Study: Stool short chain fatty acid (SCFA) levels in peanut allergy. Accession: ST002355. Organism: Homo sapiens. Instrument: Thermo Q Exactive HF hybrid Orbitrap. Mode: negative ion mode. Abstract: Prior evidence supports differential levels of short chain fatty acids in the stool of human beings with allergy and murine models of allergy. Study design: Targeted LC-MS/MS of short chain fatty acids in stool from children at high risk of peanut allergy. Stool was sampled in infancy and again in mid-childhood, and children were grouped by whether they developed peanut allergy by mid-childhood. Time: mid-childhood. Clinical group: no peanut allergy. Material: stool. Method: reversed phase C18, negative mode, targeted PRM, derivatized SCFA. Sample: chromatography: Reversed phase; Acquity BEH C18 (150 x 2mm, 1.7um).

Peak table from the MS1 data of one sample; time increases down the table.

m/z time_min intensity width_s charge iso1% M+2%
233.1540 4.02 1.7e5 3 1 14 -
215.0090 4.02 1.5e6 2 - - -
162.0185 4.02 2.1e5 2 - - -
190.0136 4.02 1.9e5 2 - - -
225.1064 4.02 1.6e5 10 1 11 -
171.0188 4.02 1.1e5 2 - - -
222.0876 4.02 8.7e4 10 1 14 -
194.0561 4.02 7.2e4 10 - - -
213.1033 4.02 6.7e4 8 - - -
245.1599 4.02 5.6e4 9 - - -
208.0718 4.02 4.9e4 9 - - -
197.0749 4.03 8.2e4 10 - - -
236.1033 4.03 7.6e4 9 - - -
239.1222 4.03 5.4e4 9 - - -
180.0403 4.03 4.8e4 6 - - -
189.0870 4.03 3.2e4 10 - - -
283.0851 4.04 3.0e5 9 1 11 -
336.8584 4.05 8.2e4 3 - - -
197.8888 4.05 4.6e4 4 - - -
256.9200 4.05 4.4e4 3 - - -
308.8632 4.05 4.2e4 3 - - -
404.8454 4.05 3.8e4 3 - - -
472.8326 4.05 3.3e4 3 - - -
259.9189 4.05 3.0e4 4 - - -
190.9274 4.06 2.1e6 4 1 3 -
307.8554 4.06 1.9e5 4 - - -
290.8532 4.06 1.4e5 3 1 14 -
188.9321 4.06 1.3e5 4 - - -
207.9178 4.06 1.0e5 4 - - -
252.9028 4.06 1.0e5 5 - - -
257.8185 4.06 9.5e4 26 - - -
240.9102 4.06 9.3e4 3 - - -
196.8840 4.06 9.0e4 4 - - -
216.8528 4.06 8.8e4 2 - - -
246.8858 4.06 8.1e4 4 - - -
196.8936 4.06 7.7e4 4 - - -
358.8406 4.06 7.5e4 3 - - -
275.9055 4.06 5.4e4 5 - - -
257.8560 4.06 5.1e4 4 - - -
201.9051 4.06 4.2e4 6 - - -
256.8460 4.06 4.2e4 2 - - -
297.8265 4.06 4.1e4 3 - - -
264.8718 4.06 3.7e4 4 - - -
443.8300 4.06 3.6e4 4 - - -
185.9150 4.06 3.4e4 5 - - -
321.8714 4.06 3.4e4 3 - - -
176.8829 4.06 3.1e4 5 - - -
236.8867 4.06 3.1e4 3 - - -
320.8902 4.06 3.0e4 5 - - -
339.9110 4.06 2.9e4 5 - - -
215.8676 4.06 5.3e5 18 - - -
231.9309 4.06 5.0e5 11 - - -
217.8646 4.06 3.4e5 18 - - -
184.9149 4.06 2.9e5 4 - - -
189.9305 4.06 1.4e5 10 - - -
187.8725 4.06 1.3e5 12 - - -
261.8504 4.06 1.2e5 4 - - -
375.8427 4.06 9.6e4 3 - - -
174.8860 4.06 9.6e4 5 - - -
255.8214 4.06 9.5e4 28 - - -
189.8697 4.06 8.5e4 12 - - -
338.8582 4.06 8.2e4 3 - - -
265.8503 4.06 7.7e4 33 - - -
157.8617 4.06 6.5e4 12 - - -
219.8617 4.06 5.7e4 18 - - -
263.8888 4.06 4.8e4 9 - - -
406.8458 4.06 3.9e4 4 - - -
213.8723 4.06 3.6e4 18 - - -
218.8529 4.06 3.5e4 4 - - -
314.8734 4.06 3.5e4 4 - - -
340.8538 4.06 3.4e4 3 - - -
305.8600 4.06 3.0e4 3 - - -
264.8587 4.06 2.9e4 3 - - -
332.8462 4.06 2.9e4 3 - - -
344.8659 4.06 2.8e4 5 - - -
310.8638 4.06 2.7e4 3 - - -
173.9250 4.07 2.0e5 5 - - -
203.9358 4.07 1.2e5 10 - - -
257.9184 4.07 4.9e4 11 - - -
165.8931 4.07 4.0e4 6 - - -
334.8798 4.07 3.7e4 6 - - -
259.8155 4.07 2.9e4 19 - - -
192.9278 4.08 8.7e5 9 1 3 39
196.9208 4.08 5.1e4 7 - - -
329.8378 4.08 4.5e4 6 - - -
340.8589 4.08 3.6e4 4 - - -
342.8543 4.08 2.8e4 5 - - -
260.9157 4.08 4.1e5 10 - - -
262.9112 4.08 1.6e5 11 - - -
299.9184 4.08 1.4e5 13 - - -
163.8961 4.08 1.2e5 6 - - -
205.9349 4.08 9.7e4 32 - - -
309.8558 4.08 9.6e4 8 - - -
322.8860 4.08 7.4e4 9 - - -
221.9020 4.08 7.2e4 13 - - -
199.8985 4.08 6.7e4 24 - - -
362.8749 4.08 6.5e4 13 1 25 -
348.8582 4.08 4.0e4 11 - - -
159.8588 4.08 4.0e4 11 - - -
198.8938 4.08 3.2e4 9 - - -
320.8637 4.08 2.9e4 9 - - -
211.9135 4.08 2.8e4 8 - - -
261.8917 4.09 5.7e4 14 - - -
187.9407 4.09 4.5e4 9 - - -
182.8989 4.09 1.0e5 10 - - -
396.8904 4.09 6.1e4 11 - - -
267.8474 4.09 5.1e4 37 - - -
252.8827 4.09 3.2e4 12 - - -
328.9030 4.10 1.7e5 12 - - -
330.8985 4.10 7.1e4 12 - - -
209.9180 4.10 6.4e4 9 - - -
318.8744 4.10 4.6e4 12 - - -
416.8458 4.10 4.1e4 9 - - -
390.8736 4.10 3.9e4 12 - - -
355.8612 4.10 3.8e4 7 - - -
184.8941 4.10 3.4e4 9 - - -
229.8734 4.10 3.1e4 24 - - -
277.9059 4.10 3.0e4 9 - - -
299.8272 4.10 2.9e4 6 - - -
247.9230 4.10 6.5e4 21 - - -
208.9306 4.10 4.0e4 27 - - -
358.8189 4.10 3.7e4 16 - - -
311.8512 4.10 3.6e4 6 - - -
377.8430 4.10 5.9e4 7 - - -
350.8576 4.10 3.3e4 13 - - -
281.9494 4.11 2.2e5 60 - - -
241.8818 4.11 8.5e4 43 - - -
277.8761 4.11 3.8e4 37 - - -
445.8304 4.11 3.0e4 9 - - -
352.8529 4.11 2.0e5 27 - - -
250.8868 4.11 8.9e4 12 - - -
257.9130 4.11 7.4e4 32 - - -
207.9302 4.12 1.5e6 32 1 4 5
225.8965 4.12 3.7e5 54 - - -
209.8328 4.12 2.1e5 29 - - -
233.9300 4.12 1.4e5 68 - - -
227.8935 4.12 1.3e5 49 - - -
271.9205 4.12 9.0e4 44 - - -
420.8404 4.12 7.9e4 24 - - -
198.8844 4.12 3.2e4 8 - - -
315.8631 4.12 3.1e4 27 - - -
301.9176 4.12 2.8e4 43 - - -
197.9013 4.12 2.2e5 29 - - -
275.8790 4.12 8.9e4 44 - - -
356.8298 4.12 3.6e4 18 - - -
275.9179 4.13 2.0e5 35 - - -
324.8580 4.13 4.1e4 13 - - -
297.9001 4.13 3.3e4 34 - - -
303.9129 4.13 3.8e5 68 - - -
232.0026 4.13 1.8e5 5 - - -
239.9022 4.13 9.2e4 44 - - -
488.8277 4.13 3.8e4 19 - - -
342.8241 4.13 3.0e4 18 - - -
343.8663 4.14 3.7e4 43 - - -
433.8699 4.14 3.1e4 47 - - -
439.8876 4.14 5.6e4 67 - - -
235.9435 4.14 4.7e4 23 - - -
203.8434 4.14 3.9e4 18 - - -
207.8358 4.15 5.9e5 32 - - -
241.8913 4.15 1.2e5 39 - - -
177.8436 4.15 3.1e4 18 - - -
167.8354 4.15 3.0e4 35 - - -
224.9205 4.15 4.5e4 28 - - -
265.8893 4.16 6.2e4 39 - - -
335.8903 4.16 4.1e4 41 - - -
375.8771 4.16 3.3e4 29 - - -
252.9156 4.16 7.1e4 56 - - -
427.8575 4.16 2.8e4 27 - - -
205.8387 4.17 5.8e5 32 - - -
285.9079 4.17 2.7e5 58 - - -
179.9351 4.17 1.1e5 23 - - -
309.8788 4.17 6.4e4 42 - - -
349.9367 4.17 5.6e4 66 - - -
421.8827 4.17 5.3e4 51 - - -
253.9544 4.17 5.1e4 25 - - -
237.9295 4.17 4.2e4 46 - - -
309.8694 4.17 4.0e4 33 - - -
291.8830 4.17 3.7e4 27 - - -
359.8703 4.17 3.5e4 26 - - -
236.9287 4.17 9.8e4 68 - - -
361.8715 4.17 6.4e4 47 - - -
343.9053 4.17 6.0e4 24 - - -
273.9178 4.17 3.4e4 39 - - -
324.8816 4.18 4.0e4 37 - - -
371.9002 4.18 2.3e5 68 - - -
325.9004 4.19 3.3e4 22 - - -
353.8953 4.19 1.1e5 60 - - -
292.9082 4.20 3.9e4 28 - - -
156.9240 4.22 4.5e4 65 - - -
236.9257 4.23 4.6e4 51 - - -
154.9269 4.24 1.3e5 97 - - -
254.9163 4.24 5.2e4 161 - - -
222.9148 4.24 4.4e4 138 - - -
238.9309 4.24 1.5e5 6 - - -
331.9317 4.26 4.6e4 49 - - -
233.9460 4.26 2.8e4 38 - - -
293.8842 4.27 4.1e4 54 - - -
365.8824 4.30 6.6e4 66 - - -
181.9365 4.30 4.0e4 62 - - -
197.0421 4.30 7.0e4 86 - - -
215.0089 4.36 5.9e4 4 - - -
238.9309 4.36 1.7e5 9 - - -
302.8985 4.36 4.0e4 172 - - -
181.9460 4.37 5.8e4 92 - - -
294.9143 4.42 3.7e4 149 - - -
316.9053 4.42 2.9e4 99 - - -
190.9035 4.43 3.1e4 98 - - -
199.0578 4.44 3.2e4 67 - - -
238.9308 4.47 1.6e5 3 - - -
238.9309 4.50 1.6e5 6 - - -
224.9984 4.51 3.0e4 85 - - -
157.0105 4.54 1.0e5 117 - - -
215.0089 4.57 7.1e4 2 - - -
181.9163 4.57 2.8e4 237 - - -
238.9309 4.60 1.4e5 1 - - -
238.9309 4.62 1.5e5 2 - - -
216.9363 4.64 2.7e4 237 - - -
210.0511 4.75 4.5e4 4 - - -
229.9870 4.78 3.1e4 4 - - -
215.0090 4.83 3.8e4 1 - - -
191.9452 4.97 1.3e5 98 - - -
215.0090 5.09 5.8e4 1 - - -
238.9309 5.13 1.7e5 30 - - -
165.0181 5.16 2.7e4 79 - - -
263.0780 5.19 2.9e6 4 1 12 1
331.0654 5.19 2.7e5 4 1 14 -
326.0736 5.19 1.7e5 4 1 12 -
299.0546 5.19 1.1e5 4 1 14 28
399.0526 5.19 8.1e4 4 1 15 -
321.0365 5.19 6.0e4 4 - - -
389.0240 5.19 3.7e4 3 - - -
408.0003 5.19 3.2e4 3 - - -
361.0549 5.19 3.1e4 4 - - -
264.0755 5.19 4.1e4 4 - - -
393.0359 5.19 4.0e4 4 1 23 -
197.9622 5.27 1.0e5 105 - - -
260.0438 5.48 3.8e4 3 - - -
224.0669 5.48 6.2e5 3 1 11 -
287.0628 5.48 7.3e4 4 1 9 -
292.0546 5.49 3.1e4 3 - - -
294.1091 5.49 2.0e5 3 1 15 -
215.0090 5.52 3.4e4 1 - - -
243.0364 5.54 1.5e5 9 - - -
180.0403 5.55 1.6e6 9 1 8 1
216.0173 5.56 8.2e4 8 1 9 38
248.0282 5.56 4.1e4 8 - - -
276.9315 5.57 3.6e4 9 - - -
255.0869 5.61 5.3e4 3 1 13 -
209.0810 5.62 7.7e4 3 - - -
171.0651 5.69 6.6e4 7 1 10 -
197.0239 5.71 1.3e5 2 - - -
153.0514 5.71 4.6e4 2 - - -
197.1240 5.71 2.7e5 2 - - -
220.9651 5.71 4.3e4 237 - - -
172.9401 5.73 6.3e4 100 - - -
234.0489 5.73 5.0e4 6 - - -
181.9753 5.73 4.9e4 282 - - -
372.9954 5.73 3.2e4 5 - - -
295.0521 5.73 1.2e5 6 - - -
431.1349 5.73 1.0e5 6 1 21 34
205.9349 5.73 3.7e4 147 - - -
323.9371 5.73 3.6e4 7 - - -
260.0710 5.74 9.6e5 7 - - -
238.9309 5.74 1.9e5 40 - - -
395.1583 5.74 1.1e5 5 - - -
428.1162 5.74 7.1e4 5 - - -
293.9661 5.74 6.4e4 10 - - -
154.0688 5.74 5.5e4 5 - - -
321.9400 5.74 5.4e4 8 - - -
295.9636 5.74 4.5e4 10 - - -
197.0747 5.74 3.9e7 6 1 9 -
198.0720 5.74 4.0e5 6 1 12 -
243.0807 5.74 2.9e5 6 1 12 -
265.0628 5.74 2.1e5 6 1 13 -
341.9976 5.74 1.2e5 6 - - -
206.9718 5.74 1.2e5 73 - - -
154.9269 5.74 8.8e4 121 - - -
153.0514 5.74 8.2e4 3 1 15 -
152.0452 5.74 6.5e4 6 - - -
178.0246 5.74 6.4e4 6 - - -
327.1383 5.74 5.7e4 5 - - -
295.0427 5.74 5.2e4 5 - - -
287.1071 5.74 4.0e4 6 - - -
233.0518 5.75 4.2e6 6 1 9 33
311.0683 5.75 1.7e5 6 1 13 -
196.0687 5.75 4.0e5 6 - - -
170.9431 5.75 1.7e5 237 - - -
409.9851 5.75 1.5e5 6 1 15 -
261.0743 5.75 9.1e4 7 - - -
304.9131 5.75 8.0e4 315 - - -
300.9313 5.75 4.7e4 150 - - -
254.9258 5.75 4.6e4 120 - - -
228.9021 5.75 4.0e4 102 - - -
199.0789 5.76 3.1e5 6 - - -
262.0439 5.76 8.1e4 5 - - -
159.0650 5.76 6.6e4 101 - - -
292.0334 5.76 4.8e4 5 - - -
232.0455 5.76 3.7e4 6 - - -
258.0555 5.76 3.4e4 7 - - -
248.9088 5.76 3.0e4 125 - - -
230.8991 5.76 2.9e4 235 - - -
236.0522 5.76 1.3e5 6 - - -
392.1397 5.76 9.5e4 4 1 23 -
240.0619 5.76 9.5e4 5 1 13 -
151.0499 5.76 4.3e4 5 - - -
299.0005 5.76 3.3e4 5 - - -
322.9131 5.76 2.9e4 45 - - -
430.1133 5.76 2.8e4 4 - - -
194.0562 5.77 1.7e7 6 1 9 1
195.0533 5.77 1.7e5 5 1 13 -
331.9690 5.77 5.6e4 7 - - -
338.9787 5.77 4.6e4 5 - - -
230.0330 5.77 1.6e6 6 1 9 33
190.9274 5.77 1.7e5 115 - - -
406.9662 5.77 7.8e4 5 - - -
284.0881 5.77 4.0e4 4 - - -
330.0938 5.78 5.4e4 3 - - -
215.0088 5.78 5.1e4 2 - - -
154.8972 5.78 3.4e4 171 - - -
257.0521 5.79 3.5e5 8 - - -
197.0248 5.79 1.9e5 3 - - -
197.1230 5.79 1.8e5 3 - - -
191.9453 5.79 1.3e5 7 - - -
308.0493 5.79 5.8e4 6 - - -
194.0073 5.79 1.1e5 4 - - -
290.9472 5.79 3.4e4 6 - - -
227.0376 5.81 5.0e4 44 - - -
171.0651 5.82 9.2e4 8 - - -
401.1701 5.82 4.6e4 2 - - -
277.0936 5.83 2.9e4 3 - - -
238.9309 5.86 1.8e5 68 - - -
305.0635 5.86 3.0e4 6 - - -
207.8358 5.94 8.9e4 63 - - -
209.8328 5.94 2.8e4 50 - - -
205.8387 5.95 8.7e4 62 - - -
215.8676 5.97 8.6e4 62 - - -
217.8647 5.97 5.4e4 62 - - -
334.0651 6.10 2.8e4 3 - - -
266.0777 6.11 1.5e5 3 1 14 -
233.9529 6.11 2.7e5 3 1 6 9
353.1460 6.14 4.0e4 3 - - -
154.0132 6.16 6.5e4 4 - - -
321.1132 6.20 7.8e4 2 1 12 -
419.0118 6.20 4.0e4 3 1 14 75
257.0674 6.25 4.8e5 3 1 13 -
353.9580 6.25 2.9e4 3 - - -
320.0629 6.26 5.2e4 3 - - -
348.0831 6.30 3.1e4 3 - - -
173.0808 6.30 6.5e4 59 - - -
302.0777 6.30 4.9e4 3 1 14 -
287.0781 6.33 3.5e4 3 - - -
171.0651 6.40 9.8e4 55 - - -
257.1025 6.45 3.2e4 28 1 17 -
285.0797 6.46 4.3e4 19 - - -
255.9213 6.48 3.2e4 234 - - -
291.1094 6.55 3.6e4 3 - - -
337.1148 6.62 3.9e4 2 - - -
243.1231 6.63 2.9e4 64 1 18 -
316.0932 6.63 4.0e4 3 - - -
362.0988 6.64 4.3e4 3 1 22 -
266.1141 6.68 4.9e4 3 1 14 -
449.2261 6.70 4.1e4 3 1 19 -
187.0965 6.86 1.9e5 20 - - -
278.1140 6.86 9.5e4 3 1 11 -
206.0562 6.86 8.8e4 3 1 9 -
229.1073 6.86 7.1e4 34 - - -
213.1584 6.88 2.8e5 2 - - -
213.0461 6.88 1.3e5 2 1 9 -
325.1167 6.88 2.8e4 3 - - -
464.1948 6.90 3.6e4 4 - - -
282.0943 6.90 3.2e4 5 - - -
358.0258 6.90 1.1e5 4 - - -
309.9941 6.90 9.7e4 6 1 11 55
347.9970 6.90 5.7e4 4 - - -
311.0710 6.90 5.6e4 4 - - -
343.1663 6.90 5.0e4 4 - - -
337.9684 6.90 4.7e4 6 - - -
426.0133 6.91 1.6e5 4 1 15 -
311.0803 6.91 1.5e5 4 - - -
339.9651 6.91 3.0e4 4 - - -
213.1030 6.92 5.8e7 4 1 9 1
249.0800 6.92 6.1e6 4 1 10 32
214.1003 6.92 6.0e5 4 1 8 -
259.1089 6.92 3.9e5 4 1 14 -
281.0908 6.92 2.7e5 4 - - -
427.2145 6.92 2.6e5 3 1 21 -
463.1915 6.92 2.2e5 4 - - -
327.0963 6.92 1.5e5 5 1 15 -
250.0774 6.92 6.9e4 4 - - -
465.1882 6.92 6.7e4 4 1 20 -
172.9401 6.92 6.6e4 67 - - -
303.1352 6.92 4.9e4 4 - - -
276.0991 6.92 1.2e6 6 1 11 -
241.0533 6.92 1.4e5 24 1 16 -
315.0287 6.92 4.5e4 4 - - -
275.0929 6.92 4.1e4 5 - - -
209.0786 6.92 3.7e4 3 - - -
170.0971 6.92 3.7e4 4 - - -
212.0971 6.92 1.6e6 4 - - -
178.9766 6.92 1.3e5 74 - - -
